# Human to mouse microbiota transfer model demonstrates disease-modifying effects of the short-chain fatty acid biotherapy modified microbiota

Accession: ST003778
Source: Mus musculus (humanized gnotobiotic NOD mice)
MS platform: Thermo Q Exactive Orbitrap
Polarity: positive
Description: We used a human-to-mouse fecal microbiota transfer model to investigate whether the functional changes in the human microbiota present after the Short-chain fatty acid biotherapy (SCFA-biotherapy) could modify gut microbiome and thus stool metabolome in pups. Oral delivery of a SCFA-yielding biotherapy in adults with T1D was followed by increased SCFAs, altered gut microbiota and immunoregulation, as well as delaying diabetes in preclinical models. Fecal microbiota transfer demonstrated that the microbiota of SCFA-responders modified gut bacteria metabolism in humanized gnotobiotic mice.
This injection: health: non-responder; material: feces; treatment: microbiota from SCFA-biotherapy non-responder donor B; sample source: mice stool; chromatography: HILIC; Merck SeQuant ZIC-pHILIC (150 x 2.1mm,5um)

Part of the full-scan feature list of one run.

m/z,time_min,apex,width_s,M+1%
328.1393,10.85,1.8e6,28,-
508.1437,10.85,1.7e6,11,-
208.1409,10.85,1.3e6,9,-
394.1694,10.85,1.2e6,41,-
138.0434,10.85,1.0e6,17,-
261.0961,10.86,4.6e6,35,-
421.1597,10.86,1.9e6,27,-
266.0889,10.86,1.7e6,19,-
389.2029,10.86,1.1e6,22,-
453.2352,10.88,5.1e6,13,32
349.1519,10.88,2.3e6,12,-
202.1192,10.88,1.9e6,34,-
175.0794,10.89,4.5e6,14,-
227.1282,10.89,2.6e6,14,-
265.1185,10.89,2.1e6,37,-
406.1715,10.89,2.0e6,13,-
225.0984,10.89,1.9e6,17,-
257.1245,10.89,1.7e6,20,-
404.1563,10.89,1.1e6,11,-
334.1765,10.91,3.7e6,15,-
288.1436,10.91,2.6e6,21,-
308.1455,10.91,2.3e6,7,-
342.1557,10.91,2.3e6,16,-
319.1498,10.91,2.2e6,20,-
244.1550,10.91,1.6e6,18,-
324.1110,10.91,1.6e6,20,-
361.1673,10.91,1.6e6,22,-
309.1434,10.91,1.5e6,9,-
299.1601,10.91,1.4e6,29,-
415.1832,10.91,1.3e6,14,-
159.0634,10.91,1.0e6,14,-
295.1423,10.92,2.1e6,16,-
259.1131,10.92,1.3e6,20,-
222.0877,10.92,1.1e6,35,-
559.1515,10.92,1.0e6,8,-
217.1187,10.94,5.3e6,21,-
400.1823,10.94,2.6e6,15,-
219.0880,10.94,2.2e6,20,-
196.1083,10.95,2.8e6,17,-
290.0866,10.95,1.8e6,14,-
241.1064,10.95,1.5e6,17,-
305.1502,10.97,1.6e6,18,-
410.2021,10.98,1.6e6,17,-
236.1497,10.98,1.1e6,15,-
147.0655,11.00,2.6e6,29,-
225.1125,11.00,2.1e6,15,-
392.1668,11.00,1.8e6,16,-
376.1943,11.00,1.6e6,11,-
435.2405,11.00,1.1e6,25,-
467.2527,11.00,1.0e6,15,-
281.1134,11.01,4.5e6,16,-
214.1080,11.01,2.6e6,25,-
300.1442,11.01,1.7e6,55,-
229.1189,11.01,1.4e6,17,-
227.1031,11.01,1.2e6,59,-
243.1230,11.03,3.4e6,15,-
265.1054,11.03,2.7e6,12,-
374.2178,11.03,1.7e6,13,-
118.1018,11.03,1.5e6,21,-
387.1870,11.03,1.4e6,30,-
334.1500,11.03,9.9e5,4,-
228.0985,11.04,3.7e6,18,-
148.0608,11.04,3.1e6,18,-
196.0614,11.04,2.6e6,36,-
178.0719,11.04,2.4e6,27,-
272.1252,11.04,2.3e6,34,-
359.1448,11.04,2.2e6,24,-
384.1883,11.04,1.9e6,18,-
353.1712,11.04,1.6e6,34,-
100.0758,11.04,1.4e6,22,-
375.1919,11.06,5.1e6,18,-
174.1242,11.06,4.3e6,16,-
278.0891,11.06,2.9e6,15,-
203.1033,11.06,1.9e6,45,-
332.1501,11.06,1.5e6,25,-
412.1468,11.07,2.9e6,24,-
227.1144,11.07,2.6e6,14,-
297.1812,11.07,2.0e6,16,-
92.1104,11.07,1.3e6,15,-
213.0870,11.09,2.6e6,26,-
132.0920,11.09,1.4e6,15,-
334.0926,11.09,1.4e6,17,-
355.1500,11.09,1.3e6,43,-
187.0719,11.10,2.0e6,17,-
199.0803,11.10,1.3e6,40,-
371.1566,11.10,1.1e6,24,-
422.1655,11.10,1.0e6,38,-
236.0672,11.12,3.0e6,14,-
118.0776,11.12,1.4e6,17,-
147.0767,11.12,1.3e6,15,-
291.1068,11.12,1.2e6,44,-
397.1623,11.12,1.2e6,42,-
129.0662,11.12,1.1e6,14,-
178.1079,11.13,2.6e6,29,-
252.0869,11.13,2.4e6,26,-
176.0923,11.15,4.7e6,25,-
214.0826,11.15,2.3e6,26,-
118.0723,11.15,1.9e6,7,-
299.1728,11.15,1.4e6,11,-
231.0863,11.15,1.3e6,29,-
489.2310,11.15,1.3e6,11,-
255.1459,11.15,1.3e6,25,-
237.0966,11.15,1.3e6,6,-
311.1598,11.15,1.3e6,24,-
292.1660,11.15,1.1e6,19,-
436.1930,11.15,1.1e6,15,-
295.1656,11.15,1.1e6,32,-
210.0768,11.16,2.7e6,39,-
203.1397,11.16,2.3e6,16,-
371.1818,11.16,1.3e6,17,-
278.1501,11.16,1.2e6,23,-
289.1738,11.16,1.2e6,16,-
285.1445,11.16,1.1e6,21,-
176.1287,11.18,2.2e6,23,-
213.1239,11.18,2.0e6,22,-
368.1542,11.18,2.0e6,57,-
202.1081,11.20,4.0e6,33,-
358.1492,11.20,1.1e6,28,-
354.1775,11.20,1.0e6,9,-
204.0332,11.21,5.2e6,15,-
297.1451,11.21,5.1e6,16,-
325.1390,11.21,1.9e6,32,-
300.1062,11.21,1.5e6,28,-
118.0949,11.21,1.4e6,18,-
282.1085,11.21,1.4e6,32,-
188.1035,11.21,1.4e6,23,-
190.0717,11.21,1.3e6,20,-
298.1151,11.23,2.5e6,57,-
289.0921,11.24,3.7e6,73,-
265.1554,11.24,1.8e6,14,-
284.1349,11.24,1.5e6,36,-
118.0970,11.24,1.5e6,7,-
487.1932,11.24,1.2e6,17,-
310.1395,11.24,1.1e6,11,-
211.0949,11.24,1.0e6,10,-
144.1023,11.26,4.8e6,15,-
195.1136,11.26,1.9e6,16,-
275.1601,11.26,1.1e6,43,-
271.1289,11.27,3.1e6,45,-
241.1179,11.27,2.1e6,15,-
112.0508,11.27,1.6e6,15,-
280.1655,11.27,1.3e6,17,-
333.1559,11.27,1.2e6,14,-
245.1615,11.27,1.2e6,16,-
468.1718,11.27,1.2e6,32,-
158.0928,11.29,2.6e6,14,-
259.0798,11.29,2.6e6,22,-
236.1282,11.29,2.2e6,15,-
119.0554,11.29,1.6e6,12,-
343.1978,11.29,1.6e6,18,-
213.0984,11.30,3.3e6,121,-
322.1891,11.30,2.0e6,16,-
369.1654,11.30,1.4e6,37,-
294.1816,11.30,1.3e6,17,-
409.1728,11.30,1.2e6,34,-
267.1097,11.32,1.6e6,18,-
526.7793,11.32,1.5e6,20,-
104.0530,11.33,3.6e6,15,-
256.1299,11.33,2.4e6,38,-
228.0871,11.35,5.3e6,34,-
359.2408,11.35,2.6e6,23,-
201.0750,11.35,2.0e6,19,-
243.0979,11.35,1.5e6,36,-
335.1107,11.35,1.4e6,13,-
180.1243,11.35,1.1e6,17,-
253.1188,11.36,2.6e6,28,-
296.0744,11.36,1.7e6,16,-
261.1813,11.36,1.4e6,18,-
357.1646,11.38,3.3e6,28,24
356.7091,11.38,1.9e6,19,46
273.1571,11.38,1.5e6,17,-
447.7444,11.38,1.1e6,11,-
309.1081,11.38,1.1e6,44,-
378.1766,11.39,4.6e6,97,19
277.1184,11.39,2.9e6,15,-
182.1027,11.39,1.5e6,17,-
344.0923,11.39,1.5e6,16,-
314.1720,11.41,2.7e6,16,-
454.1937,11.41,1.6e6,24,38
336.1922,11.41,1.4e6,17,-
321.1449,11.41,1.3e6,25,-
361.2453,11.41,1.3e6,23,-
349.1608,11.41,1.2e6,17,-
396.1293,11.41,1.2e6,56,-
134.0356,11.41,1.1e6,13,-
331.1195,11.41,1.1e6,31,-
380.1559,11.42,3.5e6,30,-
434.1660,11.42,3.0e6,50,-
352.1598,11.42,9.9e5,38,-
224.0923,11.44,2.6e6,40,-
186.0879,11.44,2.0e6,16,-
350.1450,11.44,1.3e6,40,-
331.2346,11.46,3.9e6,36,18
391.1881,11.46,2.6e6,18,35
331.1006,11.46,1.9e6,40,-
251.1397,11.46,1.7e6,17,-
157.0613,11.46,1.3e6,15,-
385.2563,11.46,1.0e6,23,-
249.1239,11.46,9.9e5,17,-
127.0392,11.47,2.1e6,54,-
303.1384,11.47,1.9e6,24,-
236.1499,11.47,1.4e6,18,-
382.1623,11.47,1.2e6,22,-
111.0443,11.49,5.4e6,20,-
180.0774,11.49,2.0e6,15,-
263.0894,11.49,1.3e6,17,-
221.1138,11.49,1.2e6,19,-
206.0666,11.50,4.4e6,15,-
276.1439,11.50,3.2e6,17,-
274.1282,11.50,1.6e6,48,-
223.0932,11.50,1.5e6,23,-
543.2729,11.50,1.2e6,17,-
241.0823,11.50,1.0e6,24,-
283.1283,11.52,3.5e6,27,-
371.1589,11.52,1.4e6,24,-
231.1344,11.52,1.2e6,22,-
188.0563,11.53,2.3e6,15,-
240.0982,11.53,1.9e6,19,-
177.0763,11.53,1.5e6,24,-
341.1710,11.53,1.1e6,38,-
262.0927,11.53,1.0e6,28,-
217.0690,11.55,5.1e6,34,-
174.0768,11.55,4.1e6,19,-
158.0453,11.55,3.1e6,18,-
431.1782,11.55,1.7e6,32,-
228.0485,11.55,1.3e6,16,-
317.1348,11.55,1.3e6,23,-
293.1137,11.56,2.9e6,29,33
197.0541,11.56,2.8e6,18,-
320.1627,11.58,2.2e6,18,-
290.0869,11.59,1.5e6,25,-
176.1287,11.59,1.5e6,15,-
416.2147,11.59,1.0e6,20,-
315.1181,11.61,2.1e6,20,-
243.1345,11.61,1.8e6,53,-
233.1135,11.61,1.5e6,17,-
311.1548,11.61,1.5e6,7,-
381.1872,11.61,1.3e6,17,-
295.1657,11.61,1.2e6,16,-
385.1728,11.61,1.2e6,34,-
357.2502,11.62,1.1e6,34,-
186.0768,11.64,4.1e6,22,-
173.1290,11.64,1.2e6,15,-
227.0799,11.64,1.1e6,11,-
173.0563,11.64,9.9e5,19,-
251.1032,11.65,4.6e6,18,-
254.1143,11.65,1.5e6,32,-
355.1625,11.65,1.3e6,18,-
270.1091,11.65,1.2e6,28,-
189.0762,11.67,4.1e6,27,-
248.0593,11.67,2.3e6,17,-
140.0822,11.67,2.2e6,14,-
197.0928,11.67,2.1e6,26,-
255.0971,11.67,1.7e6,19,-
155.0543,11.67,1.2e6,16,-
211.1075,11.67,1.1e6,21,-
207.0871,11.67,1.0e6,25,-
414.2030,11.69,3.0e6,17,-
130.0502,11.69,2.4e6,18,-
240.1232,11.69,1.8e6,16,-
316.6850,11.69,1.6e6,80,-
225.0874,11.69,1.5e6,29,-
265.6565,11.69,1.5e6,18,-
316.1387,11.69,1.1e6,28,-
281.1864,11.70,1.7e6,21,-
303.1196,11.70,1.4e6,21,-
340.1512,11.70,1.1e6,15,-
148.0972,11.72,3.8e6,34,-
329.0848,11.72,2.6e6,74,-
362.1440,11.72,1.7e6,30,-
214.1083,11.72,1.6e6,23,-
177.0876,11.73,2.5e6,33,-
184.1086,11.73,2.4e6,15,-
413.1919,11.73,1.7e6,15,-
767.8896,11.73,1.1e6,27,90
415.2068,11.73,1.1e6,12,-
298.1407,11.73,1.0e6,27,-
434.2274,11.75,1.8e6,18,-
457.1824,11.75,1.5e6,27,-
306.1192,11.78,4.1e6,35,-
379.1980,11.78,3.3e6,16,27
237.1459,11.78,1.9e6,16,-
373.1592,11.78,1.4e6,18,-
337.1403,11.79,1.2e6,23,-
332.1656,11.79,1.0e6,33,-
346.1115,11.81,3.7e6,22,-
473.2837,11.81,2.7e6,16,30
337.1612,11.81,1.9e6,22,-
351.1767,11.81,1.7e6,17,-
213.0875,11.81,1.4e6,17,-
310.0910,11.81,1.4e6,23,-
245.1614,11.81,1.1e6,17,-
127.0505,11.82,2.9e6,19,-
319.1504,11.82,2.1e6,28,-
202.1193,11.82,1.8e6,16,-
311.1542,11.82,1.4e6,17,-
220.0821,11.82,1.4e6,41,-
326.1233,11.82,1.1e6,20,-
289.2069,11.84,1.5e6,30,-
206.0453,11.85,2.0e6,25,-
456.1485,11.85,1.2e6,50,-
289.1125,11.87,2.4e6,24,-
198.1245,11.87,1.9e6,12,-
301.1392,11.87,1.5e6,26,-
112.0507,11.88,4.6e6,15,-
222.0549,11.88,1.6e6,12,-
348.1770,11.88,1.1e6,26,-
273.1074,11.90,3.0e6,40,-
230.1393,11.90,2.8e6,18,-
331.1295,11.90,1.7e6,32,-
264.1448,11.90,1.4e6,27,-
499.2038,11.90,1.2e6,44,-
266.0759,11.92,2.7e6,17,-
227.1144,11.92,2.5e6,17,-
279.1081,11.92,2.0e6,19,-
267.0980,11.92,1.1e6,39,-
344.1329,11.93,5.2e6,33,17
228.0985,11.93,3.7e6,22,-
133.1168,11.93,2.2e6,56,-
314.1448,11.93,1.6e6,35,-
227.0646,11.93,1.1e6,17,-
341.1331,11.93,1.0e6,21,-
275.0964,11.95,5.1e6,47,-
154.0503,11.95,3.5e6,27,-
336.0672,11.95,1.5e6,50,-
216.0873,11.96,5.1e6,18,-
238.0715,11.96,3.6e6,26,-
258.1338,11.96,2.9e6,18,-
208.6351,11.96,1.6e6,18,-
355.1495,11.96,1.6e6,23,-
389.2051,11.96,1.3e6,28,-
234.0437,11.96,1.2e6,20,-
231.1067,11.96,1.1e6,12,-
313.1532,11.98,3.0e6,15,-
281.1504,11.98,2.8e6,27,-
427.1831,11.98,1.9e6,25,-
257.1133,11.98,1.9e6,22,-
209.1395,11.98,1.5e6,18,-
276.0710,11.98,1.1e6,14,-
199.0701,11.98,9.9e5,36,-
416.2622,11.99,1.8e6,18,-
299.1604,11.99,1.1e6,27,-
254.0889,12.01,5.1e6,17,-
356.1198,12.01,3.3e6,21,-
217.1552,12.01,2.4e6,16,-
240.0735,12.01,1.4e6,13,-
332.1934,12.01,1.4e6,32,-
428.1796,12.01,1.4e6,20,-
347.1245,12.02,3.7e6,30,-
294.1081,12.02,1.2e6,28,-
304.1376,12.04,3.1e6,25,-
261.0957,12.04,1.7e6,27,-
185.0644,12.05,3.7e6,37,-
315.0886,12.05,2.4e6,48,-
144.0771,12.05,2.1e6,15,-
375.2376,12.05,1.5e6,23,-
211.0720,12.07,4.6e6,18,-
218.1392,12.07,1.2e6,25,-
386.1488,12.07,1.1e6,18,-
352.1518,12.07,1.1e6,13,-
173.0426,12.08,3.8e6,21,-
186.1129,12.08,3.0e6,15,-
646.2983,12.08,1.4e6,20,-
476.7474,12.08,1.3e6,18,70
415.1715,12.08,1.1e6,36,-
260.1974,12.10,5.0e6,30,23
323.6530,12.10,3.2e6,16,42
285.0546,12.10,2.1e6,14,-
289.1763,12.10,1.2e6,20,-
417.1891,12.10,1.0e6,10,-
187.0719,12.11,3.3e6,15,-
338.1447,12.11,1.6e6,26,-
228.0330,12.11,1.2e6,20,-
301.1519,12.11,1.0e6,20,-
168.0660,12.13,3.5e6,16,-
363.1407,12.13,3.3e6,14,-
204.1237,12.14,3.3e6,29,-
418.2301,12.14,1.2e6,18,-
196.0612,12.16,3.0e6,32,-
280.1047,12.16,2.1e6,45,-
204.0984,12.16,1.5e6,31,-
235.1083,12.16,1.1e6,14,-
287.1604,12.17,1.6e6,15,-
328.1043,12.17,1.4e6,20,-
300.1202,12.19,1.3e6,21,-
332.1710,12.19,1.1e6,28,-
203.1032,12.20,4.3e6,20,13
318.1675,12.20,2.2e6,34,-
276.1081,12.20,2.2e6,20,-
401.1670,12.20,1.4e6,34,-
358.1472,12.20,1.0e6,22,-
271.1410,12.22,2.2e6,15,-
345.2250,12.22,2.0e6,28,-
147.0768,12.22,1.7e6,18,-
404.1656,12.22,1.2e6,55,-
310.1144,12.22,1.1e6,29,-
497.7584,12.23,1.9e6,17,47
248.1248,12.23,1.7e6,35,-
164.0458,12.23,1.3e6,22,-
297.1050,12.25,4.3e6,47,-
